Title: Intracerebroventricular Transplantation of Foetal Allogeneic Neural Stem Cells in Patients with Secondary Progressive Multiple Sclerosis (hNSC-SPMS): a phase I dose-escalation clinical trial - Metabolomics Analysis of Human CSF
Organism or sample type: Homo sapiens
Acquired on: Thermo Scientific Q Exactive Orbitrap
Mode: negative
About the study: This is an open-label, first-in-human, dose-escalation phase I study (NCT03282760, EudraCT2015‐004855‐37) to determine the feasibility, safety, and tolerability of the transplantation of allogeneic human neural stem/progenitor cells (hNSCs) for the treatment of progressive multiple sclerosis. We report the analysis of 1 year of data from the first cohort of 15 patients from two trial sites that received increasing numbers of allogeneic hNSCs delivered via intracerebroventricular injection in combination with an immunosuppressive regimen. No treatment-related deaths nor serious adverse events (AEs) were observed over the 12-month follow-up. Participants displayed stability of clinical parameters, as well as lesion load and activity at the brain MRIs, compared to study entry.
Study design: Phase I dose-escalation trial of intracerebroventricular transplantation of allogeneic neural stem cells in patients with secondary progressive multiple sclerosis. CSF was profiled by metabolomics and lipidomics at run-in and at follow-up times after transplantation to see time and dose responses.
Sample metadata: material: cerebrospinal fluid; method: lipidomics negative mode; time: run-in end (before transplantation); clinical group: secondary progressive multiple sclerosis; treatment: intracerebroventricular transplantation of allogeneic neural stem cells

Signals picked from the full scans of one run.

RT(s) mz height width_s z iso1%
165 659.0264 1.1e5 16 - -
165 164.8179 9.1e4 6 - -
165 312.4989 8.7e4 6 - -
165 165.2612 7.9e4 7 - -
166 1061.1839 1.0e5 8 - -
166 159.9481 3.6e4 11 - -
167 418.9602 1.1e5 10 - -
167 242.1756 8.6e4 29 - -
167 683.0917 1.1e5 5 - -
167 525.1116 9.9e4 24 - -
168 318.0371 1.2e5 11 - -
168 167.0437 8.5e4 6 - -
168 183.1130 6.3e4 12 - -
168 148.8180 4.8e4 5 - -
169 311.2956 9.7e4 3 - -
169 355.0329 8.3e4 6 - -
169 171.1380 5.6e4 2 - -
170 449.0807 1.0e5 7 - -
170 282.2518 1.0e5 15 - -
170 151.0124 9.0e4 14 - -
170 170.1175 4.5e4 2 - -
171 179.0556 1.1e5 11 - -
171 343.0528 8.0e4 9 - -
172 673.1488 8.0e4 14 - -
173 432.0879 1.2e5 10 - -
173 208.9758 8.9e4 10 - -
174 226.9865 1.1e5 6 - -
174 1116.2113 1.1e5 6 - -
174 461.8401 1.0e5 7 - -
174 264.9832 9.8e4 11 - -
174 319.0339 9.0e4 9 - -
174 146.9647 1.2e5 10 - -
174 164.8173 1.1e5 4 - -
174 417.0724 6.9e4 9 - -
174 148.8175 6.0e4 6 - -
177 299.0809 6.5e4 12 - -
177 180.1021 3.1e4 5 - -
177 822.1663 8.3e4 3 - -
177 535.1536 5.1e4 3 - -
177 212.1289 4.5e4 42 - -
178 613.0756 9.5e4 4 1 57
178 164.0820 5.5e4 5 - -
178 188.1285 4.0e4 6 - -
178 193.0975 3.4e4 2 - -
178 215.0093 2.6e4 5 - -
178 425.2764 7.8e4 3 - -
178 656.0681 7.3e4 8 1 58
178 824.1141 6.9e4 3 - -
178 351.2515 5.4e4 4 - -
178 339.3267 5.1e4 7 - -
178 201.9365 4.2e4 4 - -
178 159.9747 3.5e4 41 - -
178 224.1402 3.1e4 2 - -
179 519.8337 1.0e5 8 - -
179 533.1552 9.7e4 3 1 55
179 283.7625 5.4e4 2 - -
179 895.4041 4.5e4 3 - -
179 286.1665 3.6e4 52 - -
179 519.8525 6.7e4 3 - -
179 376.0425 4.4e4 5 - -
179 524.3311 4.3e4 6 - -
179 207.0873 3.1e4 8 - -
180 820.1880 2.9e4 3 - -
180 571.1114 1.1e5 5 1 47
180 567.0882 6.6e4 8 - -
180 178.0978 4.7e4 48 - -
180 207.1134 3.6e4 78 - -
181 1148.2751 1.2e5 3 1 84
181 539.0926 1.1e5 8 - -
181 771.1160 9.5e4 7 1 62
181 1147.2754 9.1e4 3 - -
181 317.0186 7.5e4 7 - -
181 710.1650 5.9e4 6 - -
181 703.1433 5.7e4 6 - -
181 1207.2507 4.5e4 7 - -
181 825.1133 4.4e4 8 - -
181 681.1503 4.4e4 5 - -
181 807.1026 4.2e4 7 - -
181 693.1226 4.1e4 3 - -
182 453.0366 1.1e5 4 - -
182 274.9719 1.0e5 5 - -
182 389.0582 1.0e5 4 - -
182 415.0924 9.1e4 8 - -
182 390.3128 9.0e4 16 - -
182 414.9975 6.1e4 5 - -
182 641.0140 5.6e4 9 - -
182 725.1251 5.1e4 6 - -
182 505.1065 5.0e4 5 - -
182 306.9610 4.9e4 7 - -
182 563.1305 4.2e4 9 - -
182 163.0868 4.2e4 44 - -
182 1267.2256 4.2e4 3 - -
182 271.0130 4.2e4 4 - -
182 699.1481 4.1e4 8 - -
182 375.0246 3.7e4 4 - -
182 1205.2645 3.1e4 6 - -
182 884.1124 8.3e4 10 1 46
182 479.0722 8.1e4 4 - -
182 397.3324 8.0e4 8 - -
182 168.0363 5.6e4 5 - -
